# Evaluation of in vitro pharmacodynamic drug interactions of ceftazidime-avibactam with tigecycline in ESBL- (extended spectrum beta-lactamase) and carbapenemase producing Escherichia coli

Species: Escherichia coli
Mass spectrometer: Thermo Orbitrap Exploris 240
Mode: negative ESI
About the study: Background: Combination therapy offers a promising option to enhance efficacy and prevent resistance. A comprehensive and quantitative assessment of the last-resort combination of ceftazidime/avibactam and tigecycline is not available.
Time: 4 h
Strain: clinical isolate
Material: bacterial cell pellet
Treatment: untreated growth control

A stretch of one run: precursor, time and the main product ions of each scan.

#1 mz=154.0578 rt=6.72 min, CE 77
strong (>30%): 47.9995
weak (<5%): 56.9999 57.0575 65.9817 101.1331 111.8525 121.9230

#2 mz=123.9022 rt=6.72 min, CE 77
strong (>30%): 123.9023
medium (5-30%): 65.0965
weak (<5%): 108.8288

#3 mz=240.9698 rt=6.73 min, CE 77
strong (>30%): 59.0139
medium (5-30%): 102.0896 118.9569 123.9888 198.8254

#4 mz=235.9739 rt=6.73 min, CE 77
strong (>30%): 59.0140
medium (5-30%): 59.0172 93.9053 95.3855 113.6637 125.5265 178.7347

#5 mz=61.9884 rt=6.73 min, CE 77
strong (>30%): 61.9885
medium (5-30%): 45.9935

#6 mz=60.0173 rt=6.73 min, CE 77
strong (>30%): 60.0173

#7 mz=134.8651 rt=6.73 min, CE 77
strong (>30%): 134.8656
medium (5-30%): 99.9259
weak (<5%): 98.9637

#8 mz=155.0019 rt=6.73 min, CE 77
strong (>30%): 50.6356 54.8521 59.3018 62.9765 88.4113 90.5911

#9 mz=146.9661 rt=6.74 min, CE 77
strong (>30%): 61.9884
weak (<5%): 45.9934

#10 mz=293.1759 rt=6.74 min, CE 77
strong (>30%): 220.1460 221.1548 236.1056
medium (5-30%): 111.1243 193.1598 250.1302

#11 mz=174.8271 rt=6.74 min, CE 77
strong (>30%): 174.8284
medium (5-30%): 69.5932 103.0504
weak (<5%): 45.6817

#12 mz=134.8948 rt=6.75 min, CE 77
strong (>30%): 134.8946
medium (5-30%): 99.9260
weak (<5%): 56.4693 78.2118

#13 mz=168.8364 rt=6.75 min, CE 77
strong (>30%): 168.8365
weak (<5%): 40.5966 49.6772 66.6525 67.2297 79.3202 96.2075 135.9080 141.8256 143.2041

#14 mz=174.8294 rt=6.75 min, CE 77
strong (>30%): 174.8286
weak (<5%): 42.8350 110.9134 115.8009 151.6413

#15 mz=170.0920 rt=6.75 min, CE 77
strong (>30%): 72.0091 153.0655 170.0926
medium (5-30%): 114.0677

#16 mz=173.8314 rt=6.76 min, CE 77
strong (>30%): 51.8261 52.3266 57.0008 58.8054 63.6911 72.3416 95.5679 133.7653 173.8317
medium (5-30%): 40.1772

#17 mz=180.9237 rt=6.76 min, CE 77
strong (>30%): 62.0279 83.0252 100.0947 107.8984
medium (5-30%): 146.0218

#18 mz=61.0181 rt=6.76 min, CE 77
strong (>30%): 61.0181

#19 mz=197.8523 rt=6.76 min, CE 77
strong (>30%): 61.9884
weak (<5%): 45.9936

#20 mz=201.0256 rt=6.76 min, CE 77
strong (>30%): 59.0139
medium (5-30%): 61.9885 157.0357 201.0264

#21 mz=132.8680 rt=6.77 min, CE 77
strong (>30%): 132.8681
weak (<5%): 40.9006 66.2119 75.1709 106.4785

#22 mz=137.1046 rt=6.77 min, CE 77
strong (>30%): 137.1047
weak (<5%): 59.9599 99.9265

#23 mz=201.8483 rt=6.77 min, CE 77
strong (>30%): 59.0140 61.9884
medium (5-30%): 84.9936 108.0644

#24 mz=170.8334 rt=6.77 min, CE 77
strong (>30%): 170.8335
weak (<5%): 47.2945 69.6346 73.7399 133.9602 161.6853

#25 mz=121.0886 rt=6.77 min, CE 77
strong (>30%): 121.0887
weak (<5%): 121.0295 121.0653 121.1251

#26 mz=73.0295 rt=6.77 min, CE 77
strong (>30%): 73.0296
weak (<5%): 55.4003

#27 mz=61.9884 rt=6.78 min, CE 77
strong (>30%): 61.9884
medium (5-30%): 45.9935

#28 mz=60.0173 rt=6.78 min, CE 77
strong (>30%): 60.0173

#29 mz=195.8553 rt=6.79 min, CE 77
strong (>30%): 61.9884
medium (5-30%): 45.9938
weak (<5%): 51.6020 141.7159 188.0249

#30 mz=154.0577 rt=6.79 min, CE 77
strong (>30%): 47.9995
weak (<5%): 46.0422 69.9131 88.9907

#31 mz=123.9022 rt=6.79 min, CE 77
strong (>30%): 123.9022
medium (5-30%): 63.5119 104.4363
weak (<5%): 41.1101 53.6116 78.8844

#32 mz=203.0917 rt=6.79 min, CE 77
strong (>30%): 59.0137 121.0884
medium (5-30%): 83.7996 139.0083

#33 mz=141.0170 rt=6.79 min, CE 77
strong (>30%): 59.0139

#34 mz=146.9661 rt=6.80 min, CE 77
strong (>30%): 61.9885
weak (<5%): 45.9935

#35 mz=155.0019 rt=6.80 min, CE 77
strong (>30%): 44.9139 61.2923 65.5380 67.4559 73.3011

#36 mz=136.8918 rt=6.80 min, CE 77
strong (>30%): 136.8917
medium (5-30%): 52.0561 93.9906 99.9265

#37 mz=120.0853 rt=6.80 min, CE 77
strong (>30%): 61.9885 120.0854
medium (5-30%): 42.5188

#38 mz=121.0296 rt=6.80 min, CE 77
strong (>30%): 121.0887
weak (<5%): 121.0304 121.0655

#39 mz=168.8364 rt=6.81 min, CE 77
strong (>30%): 168.8365
weak (<5%): 50.0650 78.9632 85.0308

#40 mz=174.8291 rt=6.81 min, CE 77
strong (>30%): 174.8286
medium (5-30%): 41.6852
weak (<5%): 48.9626 73.2695 97.5445

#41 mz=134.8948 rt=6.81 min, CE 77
strong (>30%): 134.8947
medium (5-30%): 99.9260
weak (<5%): 52.7451 53.1599 69.8652 112.5119

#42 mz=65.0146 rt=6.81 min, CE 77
strong (>30%): 65.0146
medium (5-30%): 54.8887

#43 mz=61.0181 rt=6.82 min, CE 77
strong (>30%): 61.0181

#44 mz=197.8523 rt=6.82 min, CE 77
strong (>30%): 61.9884
medium (5-30%): 116.0720
weak (<5%): 45.9936 105.9122

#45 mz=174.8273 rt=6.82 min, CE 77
strong (>30%): 174.8287
medium (5-30%): 59.4739 60.3356 74.1322 80.6711 120.6428 125.4244

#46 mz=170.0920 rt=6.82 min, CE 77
strong (>30%): 72.0092 92.9184 134.8653 153.0657 170.0923
medium (5-30%): 103.9773

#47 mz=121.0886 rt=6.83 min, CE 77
strong (>30%): 121.0887
weak (<5%): 121.0300 121.0661 121.1256

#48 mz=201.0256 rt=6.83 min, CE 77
strong (>30%): 59.0139
medium (5-30%): 157.0362
weak (<5%): 61.9884 201.0254

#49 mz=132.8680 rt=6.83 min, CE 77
strong (>30%): 132.8681
weak (<5%): 42.9088 93.8942 107.8878 113.0643

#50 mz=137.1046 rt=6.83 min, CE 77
strong (>30%): 137.1048
medium (5-30%): 99.9258

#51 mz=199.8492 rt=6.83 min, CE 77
strong (>30%): 61.9885
weak (<5%): 47.0413 76.6208 94.0794 103.5575 105.2802

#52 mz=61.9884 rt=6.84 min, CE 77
strong (>30%): 61.9885
medium (5-30%): 45.9935

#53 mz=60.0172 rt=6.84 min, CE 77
strong (>30%): 60.0173

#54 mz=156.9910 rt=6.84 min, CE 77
strong (>30%): 59.0140
medium (5-30%): 61.9247

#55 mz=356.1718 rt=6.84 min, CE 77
strong (>30%): 65.7550 72.3936 94.5037 198.5617 235.0011 270.3512

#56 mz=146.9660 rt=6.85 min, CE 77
strong (>30%): 61.9885
medium (5-30%): 45.9936

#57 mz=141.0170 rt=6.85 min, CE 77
strong (>30%): 59.0139

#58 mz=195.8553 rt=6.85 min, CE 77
strong (>30%): 61.9884
medium (5-30%): 163.0645 195.8537
weak (<5%): 105.9374

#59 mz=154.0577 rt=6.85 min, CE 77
strong (>30%): 47.9995
medium (5-30%): 127.0577
weak (<5%): 46.0227

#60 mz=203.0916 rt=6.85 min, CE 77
strong (>30%): 59.0138 121.0886
medium (5-30%): 45.9581
weak (<5%): 165.0914
